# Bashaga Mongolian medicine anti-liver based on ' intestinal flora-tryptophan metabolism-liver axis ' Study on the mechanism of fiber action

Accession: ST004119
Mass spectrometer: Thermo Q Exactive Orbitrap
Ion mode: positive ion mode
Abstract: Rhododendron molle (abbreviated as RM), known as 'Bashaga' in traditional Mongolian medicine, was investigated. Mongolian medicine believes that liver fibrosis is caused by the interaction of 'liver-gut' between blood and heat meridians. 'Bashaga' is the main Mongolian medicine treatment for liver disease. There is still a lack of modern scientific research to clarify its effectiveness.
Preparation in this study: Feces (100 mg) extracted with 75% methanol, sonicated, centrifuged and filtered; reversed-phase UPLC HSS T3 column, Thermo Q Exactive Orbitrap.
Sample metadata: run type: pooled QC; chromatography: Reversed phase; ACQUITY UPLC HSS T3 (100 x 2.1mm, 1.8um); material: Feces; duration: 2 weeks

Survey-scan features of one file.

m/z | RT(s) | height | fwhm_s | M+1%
381.3153 | 657 | 5.1e5 | 15 | -
316.1835 | 657 | 3.9e5 | 27 | -
721.3251 | 657 | 2.9e5 | 27 | -
282.9104 | 657 | 2.8e5 | 21 | -
200.2569 | 657 | 2.2e5 | 30 | -
528.3181 | 657 | 1.9e5 | 23 | -
930.6361 | 660 | 2.2e6 | 8 | -
200.2278 | 660 | 2.0e6 | 77 | 24
281.2477 | 660 | 2.0e6 | 10 | -
397.3832 | 660 | 1.5e6 | 15 | 38
263.2371 | 660 | 1.1e6 | 8 | -
624.3766 | 660 | 9.8e5 | 10 | -
130.1545 | 660 | 9.7e5 | 53 | -
382.3319 | 660 | 7.5e5 | 13 | -
330.3004 | 660 | 5.3e5 | 13 | -
484.2756 | 660 | 4.8e5 | 92 | -
498.3275 | 660 | 2.5e5 | 30 | -
481.3656 | 662 | 2.7e6 | 17 | 43
847.5386 | 662 | 2.6e6 | 6 | -
842.5829 | 662 | 2.5e6 | 6 | -
886.6096 | 662 | 2.4e6 | 8 | 50
229.1951 | 662 | 2.2e6 | 8 | -
133.1014 | 662 | 1.9e6 | 10 | -
191.1795 | 662 | 1.8e6 | 10 | -
215.1795 | 662 | 1.7e6 | 8 | -
233.1901 | 662 | 1.7e6 | 8 | -
602.3637 | 662 | 1.6e6 | 6 | 34
219.1744 | 662 | 1.5e6 | 15 | -
370.3320 | 662 | 1.4e6 | 8 | -
245.2261 | 662 | 1.4e6 | 10 | -
441.3729 | 662 | 1.3e6 | 23 | 40
163.1483 | 662 | 1.3e6 | 10 | -
247.2057 | 662 | 1.1e6 | 6 | -
147.1169 | 662 | 1.1e6 | 8 | -
161.1326 | 662 | 9.8e5 | 10 | -
109.1017 | 662 | 9.2e5 | 10 | -
119.0859 | 662 | 8.4e5 | 8 | -
243.2109 | 662 | 8.0e5 | 8 | -
149.1327 | 662 | 7.4e5 | 10 | -
476.4102 | 662 | 7.2e5 | 8 | -
135.1170 | 662 | 7.1e5 | 8 | -
604.5015 | 662 | 5.9e5 | 30 | -
445.2772 | 662 | 5.8e5 | 8 | -
545.3816 | 662 | 5.8e5 | 19 | -
587.4285 | 662 | 4.2e5 | 23 | -
805.4830 | 662 | 2.8e5 | 10 | -
803.5120 | 664 | 2.5e6 | 6 | -
501.3763 | 664 | 2.4e6 | 8 | -
452.3949 | 664 | 2.3e6 | 8 | -
457.3499 | 664 | 2.3e6 | 6 | -
798.5566 | 664 | 2.3e6 | 6 | -
175.1484 | 664 | 2.2e6 | 10 | -
580.3511 | 664 | 2.2e6 | 6 | -
257.2264 | 664 | 1.7e6 | 8 | -
200.2296 | 664 | 1.6e6 | 42 | -
231.2109 | 664 | 1.6e6 | 10 | -
205.1953 | 664 | 1.5e6 | 8 | -
201.1639 | 664 | 1.3e6 | 8 | -
638.5352 | 664 | 1.1e6 | 30 | -
611.4294 | 664 | 8.9e5 | 17 | 38
631.4549 | 664 | 8.9e5 | 10 | -
423.3623 | 664 | 8.8e5 | 25 | -
112.5201 | 664 | 6.9e5 | 25 | -
522.8556 | 664 | 6.7e5 | 10 | -
261.2213 | 664 | 6.7e5 | 10 | -
271.2421 | 664 | 6.0e5 | 8 | -
661.4650 | 664 | 6.0e5 | 17 | -
629.4392 | 664 | 5.8e5 | 10 | -
123.1171 | 664 | 5.6e5 | 15 | -
635.4857 | 664 | 5.4e5 | 28 | -
693.4762 | 664 | 4.6e5 | 15 | -
571.3975 | 664 | 4.2e5 | 28 | -
630.4418 | 664 | 4.1e5 | 21 | -
517.3717 | 664 | 3.3e5 | 66 | -
497.3244 | 664 | 3.1e5 | 27 | -
513.3557 | 664 | 2.9e5 | 42 | -
470.2758 | 664 | 2.9e5 | 27 | -
413.3238 | 666 | 1.6e6 | 8 | -
759.4856 | 666 | 1.5e6 | 8 | -
558.8395 | 666 | 1.4e6 | 6 | -
369.2977 | 666 | 1.2e6 | 6 | -
429.3364 | 666 | 1.1e6 | 11 | -
498.3636 | 666 | 1.0e6 | 8 | -
661.4071 | 666 | 8.3e5 | 21 | -
347.3159 | 666 | 7.6e5 | 6 | -
544.8681 | 666 | 7.0e5 | 10 | -
427.3200 | 666 | 5.1e5 | 19 | -
737.5025 | 666 | 3.0e5 | 15 | -
445.3313 | 668 | 2.4e6 | 11 | -
536.3246 | 668 | 2.0e6 | 8 | 72
599.4257 | 668 | 7.4e5 | 8 | -
509.3563 | 670 | 2.0e6 | 6 | 63
577.4109 | 670 | 1.8e6 | 6 | -
514.3114 | 670 | 1.6e6 | 13 | -
371.1013 | 670 | 1.4e6 | 6 | -
489.8210 | 670 | 1.2e6 | 6 | -
485.3247 | 670 | 5.9e5 | 8 | -
403.7478 | 670 | 3.9e5 | 23 | -
821.6018 | 670 | 2.2e5 | 13 | -
421.3313 | 672 | 1.9e6 | 6 | -
611.4647 | 672 | 1.9e6 | 24 | -
395.2205 | 672 | 1.6e6 | 6 | -
603.4982 | 672 | 1.0e6 | 34 | -
165.0912 | 672 | 9.4e5 | 9 | -
430.3310 | 672 | 9.4e5 | 11 | -
576.4705 | 672 | 8.9e5 | 11 | -
558.3785 | 672 | 7.2e5 | 6 | -
644.4583 | 672 | 5.8e5 | 38 | -
556.4051 | 672 | 5.6e5 | 17 | -
568.5665 | 672 | 5.3e5 | 11 | -
230.1401 | 672 | 4.8e5 | 59 | -
333.2790 | 672 | 4.6e5 | 9 | -
636.4867 | 672 | 4.2e5 | 9 | -
295.2269 | 672 | 3.3e5 | 32 | -
431.3885 | 672 | 3.0e5 | 13 | -
640.5147 | 672 | 2.8e5 | 21 | -
311.2581 | 672 | 2.8e5 | 28 | -
533.3846 | 674 | 2.4e6 | 9 | -
396.3475 | 674 | 2.4e6 | 9 | 27
535.8630 | 674 | 1.8e6 | 6 | -
354.3367 | 674 | 1.4e6 | 6 | -
677.4984 | 674 | 9.3e5 | 6 | -
360.2277 | 674 | 3.9e5 | 28 | -
589.4457 | 674 | 3.8e5 | 17 | -
497.3609 | 674 | 2.2e5 | 19 | -
512.3771 | 676 | 5.6e5 | 13 | -
421.3677 | 679 | 2.7e6 | 6 | -
741.4755 | 679 | 2.3e6 | 9 | 53
960.6831 | 679 | 2.1e6 | 6 | 50
736.5199 | 679 | 2.0e6 | 9 | 35
647.4859 | 679 | 1.7e6 | 21 | 34
697.4494 | 679 | 1.5e6 | 9 | 44
714.5352 | 679 | 1.3e6 | 9 | -
130.1549 | 679 | 8.5e5 | 42 | -
489.3580 | 679 | 6.0e5 | 6 | -
601.4444 | 679 | 3.4e5 | 21 | -
916.6564 | 681 | 2.6e6 | 6 | 53
313.2526 | 681 | 2.1e6 | 9 | -
413.3415 | 681 | 2.1e6 | 13 | 25
219.1745 | 681 | 2.0e6 | 9 | -
378.3368 | 681 | 1.7e6 | 6 | -
391.3357 | 681 | 1.5e6 | 9 | -
921.6114 | 681 | 1.5e6 | 6 | -
259.2057 | 681 | 1.4e6 | 9 | -
177.1640 | 681 | 1.2e6 | 9 | -
175.1485 | 681 | 1.2e6 | 9 | -
215.1795 | 681 | 9.5e5 | 9 | -
189.1640 | 681 | 8.8e5 | 11 | -
468.3867 | 681 | 7.4e5 | 13 | -
653.4228 | 681 | 6.5e5 | 9 | -
584.4221 | 681 | 5.1e5 | 45 | -
135.1170 | 681 | 3.1e5 | 11 | -
440.3263 | 683 | 2.7e6 | 6 | 27
483.3818 | 683 | 2.6e6 | 9 | -
877.5858 | 683 | 2.4e6 | 6 | -
614.4471 | 683 | 2.1e6 | 13 | -
340.2848 | 683 | 1.9e6 | 6 | -
631.4906 | 683 | 1.9e6 | 38 | 37
380.2096 | 683 | 1.6e6 | 15 | 17
643.4546 | 683 | 1.5e6 | 38 | -
453.3344 | 683 | 1.4e6 | 11 | -
384.3473 | 683 | 1.2e6 | 15 | 28
419.3519 | 683 | 1.1e6 | 9 | -
626.4832 | 683 | 9.0e5 | 9 | -
371.2406 | 683 | 8.6e5 | 13 | -
689.4957 | 683 | 7.4e5 | 15 | 47
612.4682 | 683 | 7.3e5 | 19 | -
573.4131 | 683 | 6.4e5 | 19 | -
605.4759 | 683 | 5.9e5 | 21 | -
625.4438 | 683 | 5.7e5 | 38 | 52
556.5300 | 683 | 4.2e5 | 17 | -
599.4114 | 683 | 3.7e5 | 11 | -
475.2856 | 683 | 3.5e5 | 54 | -
671.4854 | 683 | 3.4e5 | 19 | -
623.4640 | 683 | 2.8e5 | 26 | -
657.4332 | 683 | 2.7e5 | 15 | -
527.3710 | 683 | 2.5e5 | 13 | -
591.4608 | 685 | 2.1e6 | 9 | 39
833.5597 | 685 | 2.0e6 | 9 | 54
469.3293 | 685 | 1.9e6 | 11 | 30
429.3367 | 685 | 1.5e6 | 13 | -
479.3499 | 685 | 1.1e6 | 13 | 44
455.3346 | 685 | 9.8e5 | 6 | -
455.3139 | 685 | 7.1e5 | 15 | -
283.2633 | 685 | 5.7e5 | 9 | -
490.3895 | 685 | 5.5e5 | 11 | -
383.3309 | 685 | 4.5e5 | 13 | -
501.3553 | 685 | 4.1e5 | 13 | -
395.3311 | 685 | 4.1e5 | 13 | -
721.5766 | 685 | 3.6e5 | 15 | -
595.4334 | 685 | 3.3e5 | 41 | -
609.4493 | 685 | 3.3e5 | 17 | -
465.1653 | 685 | 3.1e5 | 38 | -
570.4218 | 685 | 2.6e5 | 21 | -
669.4703 | 685 | 2.5e5 | 9 | -
357.1472 | 685 | 2.3e5 | 24 | -
645.4124 | 687 | 1.4e6 | 17 | 48
447.3470 | 687 | 1.3e6 | 21 | 32
439.3576 | 687 | 1.3e6 | 9 | 27
435.3238 | 687 | 7.3e5 | 9 | -
591.4980 | 687 | 2.8e5 | 17 | -
401.3414 | 687 | 2.8e5 | 19 | -
573.3172 | 687 | 2.7e5 | 38 | -
330.3004 | 687 | 2.4e5 | 21 | -
302.2329 | 687 | 2.3e5 | 19 | -
745.5072 | 689 | 1.3e6 | 9 | -
584.3588 | 689 | 9.9e5 | 6 | -
589.3136 | 689 | 9.4e5 | 9 | -
625.5037 | 689 | 4.7e5 | 21 | -
606.5095 | 689 | 3.3e5 | 34 | -
369.3518 | 689 | 2.7e5 | 15 | -
389.2487 | 689 | 2.3e5 | 9 | -
483.3446 | 691 | 1.4e6 | 9 | 33
613.4796 | 691 | 5.9e5 | 15 | -
457.3307 | 691 | 5.9e5 | 15 | -
397.3105 | 691 | 4.9e5 | 13 | -
594.4805 | 691 | 4.2e5 | 28 | -
393.2859 | 691 | 2.2e5 | 19 | -
125.0906 | 691 | 2.0e5 | 11 | -
165.1137 | 691 | 2.0e5 | 32 | -
101.0715 | 691 | 1.7e5 | 17 | -
608.4728 | 694 | 2.7e6 | 6 | 32
284.2949 | 694 | 2.6e6 | 9 | -
130.1544 | 694 | 9.6e5 | 21 | -
455.3500 | 694 | 7.4e5 | 11 | -
415.3570 | 694 | 7.2e5 | 11 | -
109.5221 | 694 | 4.8e5 | 13 | -
291.2319 | 694 | 2.4e5 | 34 | -
675.4783 | 694 | 2.4e5 | 13 | -
525.3765 | 696 | 2.4e6 | 6 | -
564.4473 | 696 | 2.0e6 | 6 | -
569.4024 | 696 | 1.8e6 | 6 | -
520.4212 | 696 | 1.7e6 | 6 | -
243.2111 | 696 | 3.7e5 | 11 | -
385.3828 | 696 | 2.7e5 | 17 | -
557.4573 | 696 | 2.6e5 | 41 | -
425.3417 | 696 | 2.2e5 | 13 | -
717.5547 | 696 | 2.2e5 | 19 | -
245.2309 | 696 | 2.0e5 | 45 | -
485.2495 | 696 | 1.8e5 | 19 | -
429.2822 | 696 | 1.7e5 | 17 | -
417.3001 | 698 | 9.9e5 | 9 | -
309.2787 | 698 | 8.4e5 | 11 | -
281.2476 | 698 | 8.3e5 | 6 | -
261.2213 | 698 | 7.1e5 | 11 | -
439.3204 | 698 | 6.1e5 | 11 | -
393.2979 | 698 | 4.6e5 | 19 | -
297.2423 | 698 | 4.2e5 | 11 | -
442.3764 | 698 | 3.0e5 | 15 | -
543.3210 | 698 | 1.8e5 | 17 | -
411.3624 | 700 | 2.1e6 | 11 | 33
165.0912 | 700 | 1.1e6 | 8 | -
130.1545 | 700 | 9.9e5 | 24 | -
577.4827 | 700 | 6.5e5 | 30 | 46
145.9807 | 700 | 2.8e5 | 17 | -
360.8573 | 700 | 2.3e5 | 47 | -
572.3640 | 700 | 1.9e5 | 51 | -
593.4780 | 702 | 1.2e6 | 30 | -
217.1954 | 702 | 4.7e5 | 19 | -
395.3311 | 702 | 3.7e5 | 11 | -
476.4105 | 702 | 3.1e5 | 13 | -
477.3577 | 702 | 2.1e5 | 28 | -
216.2324 | 702 | 2.1e5 | 34 | -
182.0092 | 702 | 1.9e5 | 17 | -
103.9559 | 702 | 1.7e5 | 32 | -
443.3523 | 704 | 1.7e6 | 9 | 32
112.5199 | 704 | 6.0e5 | 17 | -
603.4612 | 704 | 4.1e5 | 15 | -
484.3474 | 704 | 3.3e5 | 15 | -
145.9857 | 704 | 3.1e5 | 21 | -
856.8593 | 704 | 3.1e5 | 24 | -
187.1267 | 704 | 2.7e5 | 51 | -
200.2585 | 704 | 2.3e5 | 41 | -
410.3117 | 704 | 2.1e5 | 34 | -
445.8346 | 704 | 2.1e5 | 30 | -
179.9858 | 704 | 2.0e5 | 15 | -
666.5670 | 704 | 2.0e5 | 30 | -
346.3105 | 706 | 2.3e6 | 6 | -
469.3291 | 706 | 1.4e6 | 11 | -
587.4668 | 706 | 7.2e5 | 30 | 42
636.5196 | 706 | 6.6e5 | 15 | 37
324.2017 | 706 | 4.3e5 | 51 | -
442.3014 | 706 | 4.0e5 | 96 | -
382.2435 | 706 | 3.8e5 | 32 | -
622.5047 | 706 | 3.5e5 | 21 | 56
777.5752 | 706 | 2.7e5 | 26 | -
210.1572 | 706 | 2.6e5 | 17 | -
360.2276 | 706 | 2.3e5 | 36 | -
432.3599 | 709 | 2.1e6 | 17 | -
454.3418 | 709 | 1.7e6 | 9 | -
413.3417 | 709 | 1.5e6 | 9 | -
414.3474 | 709 | 7.4e5 | 9 | -
619.4916 | 709 | 7.3e5 | 9 | 63
203.1797 | 709 | 4.0e5 | 13 | -
443.2959 | 709 | 3.5e5 | 21 | -
463.3425 | 709 | 3.3e5 | 13 | -
573.4127 | 709 | 3.2e5 | 11 | -
470.2763 | 709 | 3.1e5 | 15 | -
623.4278 | 709 | 2.4e5 | 47 | -
200.1617 | 709 | 2.3e5 | 51 | -
200.2279 | 711 | 2.3e6 | 45 | -
401.3417 | 711 | 2.1e6 | 15 | 34
600.4153 | 711 | 9.7e5 | 8 | -
545.3235 | 711 | 8.2e5 | 8 | -
189.1640 | 711 | 4.8e5 | 21 | -
201.2367 | 711 | 4.6e5 | 19 | -
737.5011 | 711 | 3.0e5 | 21 | -
498.3275 | 711 | 2.1e5 | 41 | -
311.2579 | 711 | 2.1e5 | 30 | -
717.3961 | 711 | 2.0e5 | 58 | -
158.1542 | 711 | 1.9e5 | 58 | -
805.4835 | 711 | 1.8e5 | 17 | -
585.4864 | 711 | 1.8e5 | 19 | -
864.6252 | 711 | 1.8e5 | 21 | -
411.3259 | 713 | 1.9e6 | 6 | 30
399.3260 | 713 | 1.4e6 | 8 | -
641.4755 | 713 | 1.0e6 | 79 | 50
256.2636 | 713 | 9.9e5 | 8 | -
610.1842 | 713 | 6.2e5 | 32 | 47
628.4633 | 713 | 6.0e5 | 24 | -
649.5007 | 713 | 6.0e5 | 8 | -
399.3988 | 713 | 5.5e5 | 26 | -
637.4423 | 713 | 3.6e5 | 26 | -
587.3836 | 713 | 2.9e5 | 69 | -
833.4784 | 713 | 2.1e5 | 17 | -
393.3517 | 715 | 1.2e6 | 8 | -
419.3519 | 715 | 1.0e6 | 11 | -
177.1640 | 715 | 5.1e5 | 8 | -
537.3957 | 715 | 4.4e5 | 17 | -
556.4067 | 715 | 4.0e5 | 11 | -
612.3226 | 715 | 3.7e5 | 8 | -
312.3261 | 717 | 2.0e6 | 9 | -
130.1543 | 717 | 1.1e6 | 26 | -
431.3523 | 717 | 1.1e6 | 11 | -
423.3235 | 717 | 8.7e5 | 11 | -
424.3270 | 717 | 6.2e5 | 13 | -
135.1170 | 717 | 2.9e5 | 11 | -
109.1017 | 717 | 2.1e5 | 23 | -
191.1794 | 717 | 2.1e5 | 17 | -
423.3624 | 719 | 8.8e5 | 9 | -
647.4861 | 719 | 8.3e5 | 24 | -
747.4422 | 719 | 3.5e5 | 30 | 33
319.2633 | 719 | 3.3e5 | 13 | -
336.3260 | 719 | 2.2e5 | 11 | -
717.5543 | 719 | 1.9e5 | 28 | -
751.3714 | 719 | 1.7e5 | 30 | -
200.2283 | 721 | 2.3e6 | 47 | -
201.2350 | 721 | 8.2e5 | 73 | -
689.4004 | 721 | 4.3e5 | 96 | 23
446.3718 | 721 | 4.0e5 | 9 | -
853.6304 | 721 | 1.7e5 | 17 | -
855.3712 | 724 | 4.9e5 | 24 | -
855.6210 | 724 | 3.7e5 | 17 | -
721.5765 | 724 | 2.6e5 | 32 | -
728.4057 | 724 | 2.6e5 | 22 | -
130.1690 | 724 | 2.1e5 | 36 | -
795.8405 | 724 | 1.9e5 | 17 | -
645.4121 | 726 | 1.1e6 | 13 | 44
343.2219 | 726 | 5.7e5 | 13 | -
605.4217 | 726 | 5.7e5 | 28 | -
603.3656 | 726 | 4.0e5 | 13 | -
640.4576 | 726 | 4.0e5 | 15 | -
132.1021 | 726 | 2.1e5 | 13 | -
425.3050 | 728 | 1.9e6 | 9 | -
397.3470 | 728 | 8.4e5 | 13 | -
131.1652 | 728 | 6.3e5 | 134 | -
133.5302 | 728 | 4.1e5 | 43 | -
208.0209 | 728 | 2.5e5 | 34 | -
123.9411 | 728 | 2.2e5 | 41 | -
130.1743 | 728 | 1.9e5 | 60 | -
121.0236 | 730 | 5.4e5 | 66 | -
228.0076 | 730 | 5.0e5 | 26 | -
185.9890 | 730 | 4.1e5 | 22 | -
443.8071 | 730 | 2.3e5 | 15 | -
226.0123 | 732 | 1.4e6 | 26 | -
140.9958 | 732 | 1.1e6 | 26 | -
182.0224 | 732 | 4.7e5 | 26 | -
142.9913 | 732 | 4.0e5 | 53 | -
855.1208 | 732 | 3.2e5 | 23 | -
188.9788 | 732 | 3.0e5 | 28 | -
856.3592 | 732 | 2.9e5 | 24 | -
243.9417 | 732 | 2.8e5 | 24 | -
100.9570 | 732 | 2.5e5 | 9 | -
143.9589 | 732 | 2.4e5 | 28 | -
205.9691 | 732 | 2.1e5 | 30 | -
664.5493 | 732 | 1.9e5 | 24 | -
659.3538 | 732 | 1.9e5 | 38 | -
303.2724 | 732 | 1.9e5 | 28 | -
425.3779 | 734 | 2.2e6 | 11 | -
413.3416 | 734 | 1.5e6 | 13 | -
628.1945 | 734 | 1.4e6 | 6 | -
130.1544 | 734 | 1.2e6 | 51 | -
362.8996 | 734 | 1.0e6 | 68 | -
201.2345 | 734 | 8.9e5 | 43 | -
112.5201 | 734 | 8.8e5 | 47 | -
243.0025 | 734 | 8.3e5 | 47 | -
600.4152 | 734 | 7.6e5 | 11 | -
132.0354 | 734 | 7.5e5 | 71 | -
447.8772 | 734 | 6.5e5 | 56 | -
599.4099 | 734 | 4.4e5 | 15 | -
